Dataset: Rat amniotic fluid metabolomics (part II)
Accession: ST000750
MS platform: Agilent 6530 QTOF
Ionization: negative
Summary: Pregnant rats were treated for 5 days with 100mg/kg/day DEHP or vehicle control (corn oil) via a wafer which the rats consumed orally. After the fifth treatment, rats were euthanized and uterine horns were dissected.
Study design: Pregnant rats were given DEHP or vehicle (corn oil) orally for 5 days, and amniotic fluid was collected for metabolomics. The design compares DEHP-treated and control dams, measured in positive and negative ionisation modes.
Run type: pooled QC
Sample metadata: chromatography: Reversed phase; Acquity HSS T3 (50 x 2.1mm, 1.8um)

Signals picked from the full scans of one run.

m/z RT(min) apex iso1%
238.931 0.18 9.1e2 -
310.928 0.25 1.7e3 -
178.977 0.28 1.5e3 -
310.931 0.39 1.7e3 -
255.234 0.46 9.7e2 -
164.835 0.47 3.7e3 -
257.819 0.47 2.6e3 -
255.822 0.47 2.5e3 -
205.839 0.47 1.7e3 -
265.853 0.47 1.3e3 -
356.923 0.47 1.2e3 -
219.849 0.47 1.1e3 -
288.937 0.48 4.2e3 -
207.837 0.48 1.7e3 -
289.936 0.48 1.0e3 -
372.910 0.48 9.9e2 -
315.833 0.48 9.5e2 -
138.919 0.48 9.1e2 -
323.942 0.49 2.7e3 -
149.950 0.49 2.3e3 -
402.914 0.49 2.0e3 -
391.924 0.49 1.7e3 -
254.898 0.49 1.5e3 -
330.919 0.49 1.5e3 -
208.961 0.49 1.4e3 -
71.000 0.49 9.9e2 -
332.916 0.49 9.6e2 -
500.920 0.50 4.6e3 -
376.910 0.50 3.3e3 -
266.925 0.50 2.5e3 -
265.928 0.50 2.4e3 -
276.952 0.50 2.3e3 -
244.964 0.50 2.3e3 -
378.908 0.50 2.3e3 -
456.924 0.50 2.0e3 -
377.911 0.50 1.8e3 -
428.930 0.50 1.7e3 -
540.908 0.50 1.6e3 -
168.836 0.50 1.2e3 -
490.888 0.50 1.2e3 -
528.879 0.50 1.1e3 -
492.889 0.50 1.1e3 -
247.962 0.50 9.5e2 -
170.869 0.50 3.9e3 -
216.937 0.50 3.9e3 17
487.040 0.50 3.2e3 -
454.929 0.50 3.2e3 -
523.917 0.50 1.5e3 -
544.909 0.51 4.8e3 -
261.077 0.51 3.1e3 -
284.924 0.51 2.8e3 -
631.128 0.52 2.9e3 -
669.005 0.52 2.4e3 -
601.016 0.52 2.2e3 -
313.049 0.52 2.1e3 -
381.037 0.52 2.1e3 -
378.916 0.52 1.9e3 -
736.995 0.52 1.6e3 -
413.150 0.52 1.4e3 -
563.141 0.53 4.7e3 39
585.136 0.53 4.6e3 -
857.084 0.53 4.6e3 -
403.032 0.53 4.0e3 -
838.858 0.53 3.7e3 -
925.069 0.53 3.7e3 -
906.850 0.53 2.5e3 -
690.995 0.53 2.0e3 -
804.978 0.53 1.6e3 -
582.875 0.53 1.6e3 -
332.921 0.54 4.8e3 -
335.045 0.54 4.1e3 -
704.965 0.54 4.0e3 -
636.982 0.54 3.8e3 -
264.934 0.54 3.6e3 -
250.965 0.54 3.2e3 -
590.902 0.54 3.1e3 -
433.020 0.54 2.1e3 -
352.911 0.55 4.2e3 -
162.912 0.56 4.8e3 -
474.760 0.56 4.7e3 -
470.765 0.56 4.0e3 -
131.082 0.56 3.7e3 -
375.137 0.56 3.4e3 -
416.801 0.56 3.3e3 -
307.150 0.56 1.2e3 -
212.839 0.57 5.0e3 -
272.794 0.57 5.0e3 -
328.756 0.57 4.8e3 -
452.705 0.57 4.5e3 -
570.621 0.57 4.5e3 -
454.702 0.57 4.4e3 -
394.746 0.57 4.3e3 -
324.763 0.57 3.6e3 -
396.743 0.57 3.5e3 -
568.623 0.57 3.4e3 -
572.616 0.57 3.4e3 -
510.664 0.57 3.1e3 -
560.591 0.57 2.9e3 -
562.588 0.57 2.8e3 -
442.675 0.57 2.6e3 -
802.457 0.57 2.5e3 -
502.632 0.57 2.4e3 -
456.698 0.57 2.2e3 -
504.631 0.57 1.9e3 -
912.568 0.60 1.5e3 -
494.778 0.61 4.5e3 -
304.029 0.61 3.7e3 -
211.035 0.61 3.5e3 -
618.525 0.61 3.3e3 -
496.772 0.61 3.3e3 -
438.811 0.61 3.2e3 -
786.589 0.61 2.3e3 -
556.732 0.61 2.0e3 -
910.549 0.61 1.8e3 -
794.631 0.61 1.4e3 -
183.921 0.61 1.3e3 -
792.411 0.62 4.9e3 -
239.032 0.62 3.9e3 -
78.884 0.62 3.3e3 -
440.642 0.62 3.2e3 -
124.954 0.62 3.2e3 -
152.007 0.62 3.0e3 -
181.924 0.62 2.9e3 -
80.882 0.62 2.7e3 -
576.535 0.62 2.4e3 -
344.688 0.62 2.0e3 -
342.692 0.62 1.9e3 -
74.975 0.63 4.4e3 -
382.682 0.63 3.8e3 -
252.966 0.63 2.7e3 -
286.730 0.63 2.4e3 -
163.996 0.63 1.9e3 -
108.864 0.63 1.5e3 -
110.861 0.63 1.3e3 -
162.978 0.66 3.8e3 -
161.009 0.66 3.7e3 -
278.057 0.66 3.6e3 -
210.987 0.66 3.3e3 -
98.950 0.66 3.2e3 -
124.008 0.66 3.2e3 -
134.893 0.66 3.1e3 -
541.138 0.66 2.8e3 -
88.983 0.66 2.3e3 -
673.229 0.66 2.1e3 -
152.996 0.66 2.0e3 -
237.015 0.66 1.9e3 -
61.991 0.66 1.9e3 -
201.989 0.66 1.8e3 -
99.010 0.66 1.7e3 -
373.980 0.66 1.4e3 -
558.595 0.66 1.3e3 -
180.993 0.67 4.3e3 -
411.110 0.67 3.0e3 -
502.633 0.67 2.5e3 -
442.677 0.67 2.3e3 -
176.993 0.67 2.1e3 -
307.937 0.67 2.1e3 -
262.977 0.67 2.0e3 -
446.672 0.67 1.9e3 -
78.920 0.67 1.8e3 -
160.062 0.67 1.4e3 -
272.796 0.68 4.8e3 -
384.720 0.68 4.6e3 -
327.920 0.68 4.3e3 -
324.764 0.68 4.1e3 -
329.917 0.68 3.9e3 -
386.716 0.68 3.6e3 -
444.675 0.68 3.5e3 -
330.755 0.68 3.4e3 -
267.073 0.68 3.1e3 -
122.986 0.68 2.8e3 -
387.876 0.68 2.7e3 -
388.714 0.68 2.4e3 -
382.724 0.68 2.0e3 -
80.918 0.68 1.9e3 -
500.637 0.68 1.8e3 -
136.885 0.68 1.8e3 -
127.041 0.68 1.8e3 -
443.838 0.68 1.7e3 -
318.940 0.68 1.7e3 -
278.897 0.68 1.5e3 -
282.779 0.68 1.5e3 -
440.682 0.68 1.1e3 -
74.027 0.68 1.0e3 -
342.737 0.68 1.0e3 -
344.735 0.68 9.9e2 -
204.924 0.69 3.7e3 -
108.903 0.69 1.3e3 -
286.934 0.70 3.2e3 -
447.993 0.70 3.2e3 -
232.000 0.70 2.3e3 -
232.987 0.70 1.5e3 -
584.735 0.70 1.1e3 -
460.803 0.70 9.2e2 -
564.910 0.72 4.5e3 -
508.948 0.72 4.4e3 -
390.876 0.72 3.7e3 -
408.860 0.72 3.2e3 -
446.833 0.72 3.1e3 -
410.857 0.72 3.0e3 -
444.837 0.72 2.9e3 -
407.030 0.72 2.7e3 -
468.815 0.72 2.4e3 -
350.901 0.72 2.4e3 -
466.820 0.72 2.1e3 -
353.861 0.72 2.1e3 -
496.014 0.72 1.7e3 -
588.891 0.72 1.6e3 -
528.776 0.72 1.3e3 -
332.942 0.73 3.7e3 -
153.868 0.73 1.3e3 -
208.845 0.74 3.6e3 -
282.007 0.74 3.5e3 -
194.986 0.74 1.6e3 -
354.930 0.74 1.4e3 -
606.075 0.74 1.0e3 -
160.841 0.75 4.4e3 -
209.065 0.75 4.0e3 -
207.836 0.75 1.7e3 -
186.017 0.75 1.4e3 -
201.986 0.75 1.1e3 -
278.829 0.75 1.0e3 -
644.687 0.75 9.6e2 -
225.060 0.75 4.1e3 -
162.838 0.75 4.0e3 -
184.020 0.75 3.5e3 -
205.839 0.75 2.1e3 -
176.025 0.75 1.8e3 -
212.873 0.75 1.4e3 -
160.958 0.75 1.4e3 -
186.979 0.75 1.1e3 -
255.821 0.75 1.0e3 -
114.055 0.75 9.8e2 -
206.002 0.76 3.9e3 -
154.916 0.76 3.5e3 -
228.993 0.76 2.7e3 -
131.043 0.76 2.3e3 -
156.914 0.76 1.7e3 -
234.858 0.76 1.5e3 -
197.022 0.76 1.4e3 -
207.998 0.76 1.3e3 -
236.856 0.76 1.3e3 -
160.058 0.76 1.2e3 -
321.921 0.76 9.9e2 -
323.917 0.76 9.6e2 -
280.899 0.76 9.1e2 -
215.886 0.77 4.6e3 -
294.816 0.77 1.2e3 -
150.042 0.77 1.0e3 -
264.900 0.78 3.0e3 -
223.973 0.78 3.0e3 -
103.003 0.78 2.8e3 -
143.033 0.78 2.0e3 -
122.024 0.78 1.8e3 -
320.856 0.78 1.3e3 -
293.053 0.78 1.2e3 -
225.971 0.78 1.2e3 -
142.995 0.78 1.0e3 -
281.039 0.79 4.9e3 -
316.955 0.79 4.1e3 -
303.033 0.79 3.9e3 -
318.953 0.79 2.9e3 -
266.926 0.79 2.2e3 -
256.981 0.79 1.6e3 -
207.050 0.79 1.6e3 -
245.957 0.79 1.5e3 -
162.965 0.79 1.5e3 -
231.045 0.79 1.5e3 -
364.998 0.79 1.2e3 -
149.986 0.79 1.2e3 -
328.106 0.80 4.5e3 24
371.009 0.80 4.1e3 -
206.941 0.80 3.5e3 -
252.980 0.80 2.7e3 -
320.986 0.80 2.5e3 -
253.091 0.80 2.4e3 -
381.038 0.80 2.3e3 -
247.042 0.80 1.9e3 -
247.088 0.80 1.8e3 -
325.008 0.80 1.7e3 -
375.017 0.80 1.5e3 -
229.042 0.80 1.4e3 -
438.998 0.80 1.3e3 -
267.071 0.80 3.1e3 -
134.042 0.80 1.6e3 -
310.111 0.80 1.3e3 -
363.101 0.80 1.2e3 -
287.046 0.80 9.8e2 -
350.109 0.81 3.9e3 -
231.963 0.81 2.9e3 -
410.022 0.81 2.4e3 -
419.045 0.81 1.5e3 -
232.975 0.81 1.3e3 -
357.977 0.81 1.2e3 -
673.230 0.81 1.1e3 -
251.076 0.81 1.0e3 -
304.936 0.81 1.0e3 -
426.005 0.81 1.0e3 -
349.122 0.82 2.8e3 -
355.965 0.82 1.5e3 -
420.052 0.82 1.5e3 -
421.986 0.82 1.3e3 -
464.076 0.82 1.2e3 -
381.981 0.82 1.2e3 -
342.045 0.83 3.9e3 24
286.056 0.83 2.9e3 -
300.009 0.83 2.8e3 -
196.025 0.83 2.6e3 -
306.028 0.83 2.0e3 -
327.928 0.83 1.4e3 -
452.938 0.83 1.4e3 -
405.020 0.83 1.4e3 -
385.058 0.83 1.3e3 -
306.941 0.83 1.2e3 -
459.061 0.83 1.2e3 -
232.978 0.83 1.0e3 -
399.014 0.84 4.2e3 23
488.043 0.84 3.9e3 -
347.050 0.84 2.4e3 -
546.000 0.84 2.1e3 -
290.877 0.84 2.0e3 -
332.965 0.84 1.8e3 -
323.027 0.84 1.6e3 -
478.953 0.84 1.6e3 -
454.936 0.84 1.5e3 -
548.000 0.84 1.5e3 -
572.018 0.84 1.2e3 -
201.980 0.84 1.2e3 -
400.004 0.84 1.1e3 -
600.045 0.84 1.0e3 -
191.144 0.84 1.0e3 -
404.018 0.84 9.6e2 -
245.951 0.85 3.4e3 -
305.942 0.85 3.1e3 -
303.914 0.85 1.6e3 -
69.034 0.85 1.5e3 -
482.114 0.85 1.5e3 -
85.030 0.85 1.3e3 -
451.032 0.85 1.2e3 -
368.115 0.85 1.0e3 -
291.993 0.85 9.6e2 -
572.181 0.85 9.1e2 -
389.053 0.85 3.7e3 -
341.041 0.85 3.4e3 -
301.912 0.85 1.7e3 -
363.027 0.85 1.7e3 -
361.869 0.85 9.6e2 -
192.026 0.86 3.6e3 -
374.118 0.86 2.8e3 -
68.996 0.86 2.6e3 -
165.033 0.86 2.0e3 -
447.007 0.86 1.7e3 -
309.965 0.86 1.3e3 -
134.865 0.86 1.2e3 -
134.042 0.86 1.1e3 -
302.043 0.87 3.8e3 -
331.094 0.87 2.6e3 -
88.041 0.87 1.9e3 -
231.048 0.87 1.8e3 -
136.032 0.87 1.3e3 -
150.887 0.87 1.3e3 -
221.072 0.87 1.2e3 -
443.101 0.87 1.1e3 -
234.859 0.87 1.1e3 -
229.047 0.88 4.2e3 -
252.985 0.88 1.8e3 -
277.071 0.88 1.6e3 -
154.060 0.88 1.5e3 -
101.024 0.89 3.9e3 -
165.039 0.89 2.2e3 -
479.115 0.89 1.7e3 -
156.916 0.89 1.4e3 -
415.046 0.89 1.1e3 -
177.035 0.89 1.1e3 -
375.120 0.89 1.0e3 -
216.909 0.89 9.6e2 -
320.062 0.90 4.3e3 21
154.918 0.90 3.9e3 -
248.049 0.90 3.5e3 -
187.104 0.90 3.3e3 -
225.062 0.90 3.1e3 -
360.125 0.90 2.6e3 -
379.097 0.90 1.8e3 -
282.053 0.90 1.8e3 -
316.952 0.90 1.0e3 -
164.947 0.90 1.0e3 -
208.002 0.90 9.1e2 -
116.034 0.90 3.2e3 -
163.059 0.90 2.9e3 -
202.973 0.90 2.5e3 -
404.012 0.90 1.5e3 -
137.033 0.90 1.5e3 -
426.147 0.90 1.3e3 -
134.868 0.90 1.3e3 -
320.981 0.90 1.2e3 -
197.013 0.90 1.1e3 -
392.114 0.90 1.1e3 -
356.102 0.90 9.8e2 -
96.961 0.91 3.9e3 -
180.992 0.91 2.4e3 -
